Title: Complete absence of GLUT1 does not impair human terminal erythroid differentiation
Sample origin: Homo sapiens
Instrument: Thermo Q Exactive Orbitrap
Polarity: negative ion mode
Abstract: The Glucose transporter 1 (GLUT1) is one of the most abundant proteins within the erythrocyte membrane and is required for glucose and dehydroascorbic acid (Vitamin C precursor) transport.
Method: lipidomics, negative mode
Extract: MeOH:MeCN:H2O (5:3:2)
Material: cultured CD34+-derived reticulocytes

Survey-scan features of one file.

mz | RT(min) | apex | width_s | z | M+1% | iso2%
201.149 | 4.50 | 1.7e4 | 8 | - | - | -
371.066 | 4.50 | 1.6e4 | 4 | - | - | -
294.709 | 4.50 | 1.5e4 | 3 | - | - | -
288.995 | 4.50 | 7.6e4 | 89 | - | - | -
701.334 | 4.50 | 2.9e4 | 67 | 1 | 48 | -
320.997 | 4.50 | 2.2e4 | 25 | - | - | -
761.559 | 4.50 | 2.2e4 | 18 | - | - | -
397.333 | 4.50 | 2.1e4 | 39 | - | - | -
251.129 | 4.50 | 1.8e4 | 5 | - | - | -
473.240 | 4.50 | 1.7e4 | 10 | - | - | -
403.001 | 4.51 | 3.1e4 | 34 | - | - | -
485.004 | 4.51 | 2.8e4 | 30 | - | - | -
567.007 | 4.51 | 2.6e4 | 30 | - | - | -
376.185 | 4.51 | 2.1e4 | 52 | - | - | -
221.154 | 4.51 | 1.9e4 | 4 | - | - | -
213.963 | 4.51 | 1.8e4 | 9 | - | - | -
317.197 | 4.51 | 1.7e4 | 2 | - | - | -
459.260 | 4.51 | 1.7e4 | 7 | - | - | -
373.151 | 4.51 | 1.3e4 | 4 | - | - | -
339.291 | 4.52 | 2.6e4 | 72 | - | - | -
375.167 | 4.52 | 1.9e4 | 18 | - | - | -
130.995 | 4.52 | 1.6e4 | 5 | - | - | -
455.166 | 4.53 | 3.0e4 | 65 | - | - | -
283.192 | 4.53 | 2.5e4 | 70 | - | - | -
357.156 | 4.53 | 2.1e4 | 57 | - | - | -
875.146 | 4.53 | 2.1e4 | 45 | - | - | -
245.984 | 4.53 | 2.1e4 | 33 | - | - | -
398.116 | 4.53 | 1.9e4 | 8 | - | - | -
467.124 | 4.53 | 1.8e4 | 9 | - | - | -
337.237 | 4.53 | 1.8e4 | 16 | - | - | -
199.849 | 4.53 | 1.7e4 | 11 | - | - | -
383.281 | 4.53 | 1.7e4 | 10 | - | - | -
453.395 | 4.53 | 1.6e4 | 10 | - | - | -
211.170 | 4.53 | 1.5e4 | 5 | - | - | -
615.298 | 4.53 | 1.5e4 | 6 | - | - | -
313.166 | 4.53 | 3.3e4 | 75 | - | - | -
169.050 | 4.53 | 1.5e4 | 5 | - | - | -
243.124 | 4.54 | 3.8e4 | 81 | - | - | -
333.156 | 4.54 | 1.8e4 | 15 | - | - | -
1160.170 | 4.54 | 1.5e4 | 5 | - | - | -
341.197 | 4.55 | 2.4e4 | 49 | - | - | -
341.233 | 4.55 | 2.1e4 | 35 | - | - | -
269.140 | 4.55 | 2.0e4 | 36 | - | - | -
425.364 | 4.55 | 1.5e4 | 9 | - | - | -
373.315 | 4.55 | 1.5e4 | 3 | - | - | -
399.203 | 4.55 | 1.4e4 | 3 | - | - | -
301.145 | 4.55 | 8.0e4 | 75 | - | - | -
221.081 | 4.55 | 4.3e4 | 82 | - | - | -
371.208 | 4.55 | 2.5e4 | 56 | - | - | -
327.181 | 4.55 | 2.3e4 | 61 | - | - | -
478.217 | 4.55 | 2.3e4 | 27 | - | - | -
227.973 | 4.55 | 1.8e4 | 16 | - | - | -
297.171 | 4.55 | 1.5e4 | 2 | - | - | -
465.432 | 4.55 | 1.5e4 | 2 | - | - | -
253.181 | 4.55 | 1.5e4 | 9 | - | - | -
145.864 | 4.56 | 3.5e4 | 4 | - | - | -
243.087 | 4.56 | 2.4e4 | 64 | - | - | -
438.108 | 4.56 | 1.5e4 | 5 | - | - | -
139.075 | 4.57 | 1.5e4 | 3 | - | - | -
187.061 | 4.57 | 3.1e4 | 80 | - | - | -
876.146 | 4.57 | 1.8e4 | 5 | - | - | -
325.312 | 4.57 | 1.3e4 | 3 | - | - | -
239.096 | 4.58 | 4.6e4 | 51 | - | - | -
335.026 | 4.58 | 2.4e4 | 57 | - | - | -
355.177 | 4.58 | 1.9e4 | 31 | - | - | -
144.110 | 4.58 | 1.5e4 | 5 | - | - | -
215.165 | 4.59 | 2.4e4 | 67 | - | - | -
327.218 | 4.59 | 1.8e4 | 17 | - | - | -
445.209 | 4.59 | 1.8e4 | 13 | - | - | -
227.990 | 4.59 | 1.6e4 | 8 | - | - | -
375.202 | 4.59 | 1.5e4 | 12 | - | - | -
194.877 | 4.59 | 1.5e4 | 8 | - | - | -
265.148 | 4.60 | 1.1e5 | 69 | - | - | -
227.129 | 4.60 | 3.2e4 | 76 | - | - | -
490.253 | 4.60 | 1.7e4 | 7 | - | - | -
251.129 | 4.60 | 1.7e4 | 6 | - | - | -
289.992 | 4.60 | 1.5e4 | 3 | - | - | -
453.169 | 4.61 | 7.9e4 | 68 | - | - | -
1159.171 | 4.61 | 2.3e4 | 46 | - | - | -
299.114 | 4.61 | 1.8e4 | 32 | - | - | -
154.086 | 4.61 | 1.5e4 | 4 | - | - | -
153.102 | 4.61 | 1.4e4 | 4 | - | - | -
534.355 | 4.61 | 1.6e4 | 8 | - | - | -
209.085 | 4.62 | 3.3e4 | 70 | - | - | -
337.023 | 4.62 | 1.9e4 | 8 | - | - | -
594.124 | 4.62 | 1.5e4 | 8 | - | - | -
297.171 | 4.62 | 1.4e4 | 3 | - | - | -
207.070 | 4.62 | 1.4e4 | 4 | - | - | -
145.864 | 4.63 | 3.5e4 | 2 | - | - | -
327.145 | 4.63 | 2.3e4 | 62 | - | - | -
371.066 | 4.63 | 1.6e4 | 3 | - | - | -
193.086 | 4.63 | 1.6e4 | 6 | - | - | -
399.239 | 4.63 | 1.5e4 | 9 | - | - | -
269.103 | 4.63 | 1.5e4 | 4 | - | - | -
330.292 | 4.63 | 1.5e4 | 6 | - | - | -
247.820 | 4.63 | 1.4e4 | 3 | - | - | -
375.182 | 4.64 | 8.6e4 | 75 | - | - | -
489.250 | 4.64 | 5.6e4 | 75 | - | - | -
414.159 | 4.64 | 3.5e4 | 55 | - | - | -
331.177 | 4.64 | 2.4e4 | 68 | - | - | -
302.148 | 4.64 | 1.7e4 | 7 | - | - | -
471.261 | 4.64 | 1.6e4 | 8 | - | - | -
267.160 | 4.64 | 1.4e4 | 7 | - | - | -
264.950 | 4.64 | 1.4e4 | 2 | - | - | -
369.192 | 4.64 | 1.9e4 | 12 | - | - | -
130.995 | 4.64 | 1.5e4 | 6 | - | - | -
481.303 | 4.64 | 1.3e4 | 6 | - | - | -
417.192 | 4.65 | 1.3e5 | 72 | - | - | -
313.239 | 4.65 | 2.4e4 | 63 | - | - | -
381.374 | 4.65 | 1.5e4 | 8 | - | - | -
299.187 | 4.66 | 2.9e4 | 65 | - | - | -
876.147 | 4.66 | 2.0e4 | 5 | - | - | -
223.984 | 4.66 | 1.8e4 | 10 | - | - | -
383.281 | 4.66 | 1.6e4 | 7 | - | - | -
317.197 | 4.66 | 1.6e4 | 3 | - | - | -
526.253 | 4.67 | 1.0e5 | 71 | 1 | 29 | -
343.177 | 4.67 | 2.5e4 | 57 | - | - | -
245.139 | 4.67 | 2.4e4 | 65 | - | - | -
257.947 | 4.67 | 3.4e4 | 45 | - | - | -
145.864 | 4.67 | 3.1e4 | 3 | - | - | -
283.156 | 4.67 | 2.4e4 | 63 | - | - | -
398.116 | 4.67 | 1.7e4 | 2 | - | - | -
391.286 | 4.68 | 4.2e4 | 74 | - | - | -
271.156 | 4.68 | 2.1e4 | 31 | - | - | -
303.145 | 4.68 | 1.9e4 | 7 | - | - | -
816.577 | 4.68 | 1.7e4 | 2 | - | - | -
401.073 | 4.68 | 1.6e4 | 2 | - | - | -
297.171 | 4.68 | 1.4e4 | 2 | - | - | -
403.198 | 4.69 | 2.2e4 | 32 | - | - | -
299.223 | 4.69 | 1.8e4 | 29 | - | - | -
223.145 | 4.69 | 1.6e4 | 5 | - | - | -
311.150 | 4.69 | 1.6e4 | 12 | - | - | -
254.042 | 4.69 | 1.3e4 | 3 | - | - | -
231.124 | 4.69 | 2.0e4 | 33 | - | - | -
249.817 | 4.69 | 1.9e4 | 34 | - | - | -
465.127 | 4.69 | 1.5e4 | 4 | - | - | -
467.124 | 4.69 | 1.5e4 | 4 | - | - | -
221.971 | 4.70 | 2.3e4 | 50 | - | - | -
1157.170 | 4.70 | 2.2e4 | 47 | - | - | -
310.004 | 4.70 | 2.0e4 | 40 | - | - | -
347.036 | 4.70 | 1.6e4 | 3 | - | - | -
301.202 | 4.70 | 1.4e4 | 3 | - | - | -
218.922 | 4.71 | 3.9e4 | 35 | - | - | -
147.860 | 4.71 | 2.6e4 | 57 | - | - | -
308.007 | 4.71 | 2.1e4 | 4 | - | - | -
285.098 | 4.71 | 1.7e4 | 12 | - | - | -
193.854 | 4.72 | 1.1e5 | 57 | - | - | -
244.965 | 4.72 | 9.6e4 | 39 | - | - | -
143.867 | 4.72 | 8.2e4 | 69 | - | - | -
187.884 | 4.72 | 5.5e4 | 54 | - | - | -
155.910 | 4.72 | 4.7e4 | 53 | - | - | -
214.903 | 4.72 | 3.7e4 | 74 | - | - | -
157.907 | 4.72 | 3.3e4 | 67 | - | - | -
249.892 | 4.72 | 3.2e4 | 29 | - | - | -
377.086 | 4.72 | 2.5e4 | 4 | - | - | -
127.872 | 4.72 | 2.2e4 | 12 | - | - | -
194.877 | 4.72 | 2.1e4 | 3 | - | - | -
172.883 | 4.72 | 1.3e4 | 3 | - | - | -
192.958 | 4.72 | 1.7e5 | 5 | - | - | -
211.929 | 4.72 | 1.5e5 | 75 | - | - | -
219.977 | 4.72 | 1.4e5 | 4 | - | - | -
192.856 | 4.72 | 1.1e5 | 74 | - | - | -
144.865 | 4.72 | 8.0e4 | 74 | - | - | -
176.980 | 4.72 | 7.7e4 | 4 | - | - | -
220.873 | 4.72 | 7.7e4 | 41 | - | - | -
195.933 | 4.72 | 7.4e4 | 8 | - | - | -
194.955 | 4.72 | 6.1e4 | 8 | - | - | -
204.000 | 4.72 | 5.3e4 | 4 | - | - | -
213.926 | 4.72 | 5.0e4 | 75 | - | - | -
213.906 | 4.72 | 4.8e4 | 33 | - | - | -
145.865 | 4.72 | 4.7e4 | 3 | - | - | -
222.952 | 4.72 | 4.7e4 | 27 | - | - | -
197.906 | 4.72 | 4.7e4 | 28 | - | - | -
231.943 | 4.72 | 4.6e4 | 4 | - | - | -
220.996 | 4.72 | 3.8e4 | 5 | - | - | -
179.955 | 4.72 | 3.4e4 | 5 | - | - | -
239.946 | 4.72 | 2.6e4 | 38 | - | - | -
220.920 | 4.72 | 2.4e4 | 12 | - | - | -
359.015 | 4.72 | 2.3e4 | 2 | - | - | -
152.936 | 4.72 | 2.3e4 | 4 | - | - | -
132.867 | 4.72 | 2.2e4 | 4 | - | - | -
197.930 | 4.72 | 2.2e4 | 14 | - | - | -
194.853 | 4.72 | 2.1e4 | 49 | - | - | -
134.864 | 4.72 | 2.0e4 | 3 | - | - | -
199.901 | 4.72 | 1.7e4 | 3 | - | - | -
157.035 | 4.72 | 1.5e4 | 3 | - | - | -
181.952 | 4.72 | 1.5e4 | 2 | - | - | -
187.874 | 4.72 | 1.4e4 | 2 | - | - | -
210.931 | 4.73 | 1.7e5 | 43 | - | - | -
190.859 | 4.73 | 1.5e5 | 74 | - | - | -
174.828 | 4.73 | 1.0e5 | 6 | - | - | -
212.927 | 4.73 | 9.3e4 | 35 | - | - | -
237.950 | 4.73 | 7.1e4 | 29 | - | - | -
146.862 | 4.73 | 6.2e4 | 74 | - | - | -
176.825 | 4.73 | 4.2e4 | 4 | - | - | -
186.886 | 4.73 | 4.0e4 | 46 | - | - | -
178.978 | 4.73 | 3.7e4 | 4 | - | - | -
214.924 | 4.73 | 3.5e4 | 7 | - | - | -
177.905 | 4.73 | 3.2e4 | 4 | - | - | -
295.820 | 4.73 | 3.1e4 | 2 | - | - | -
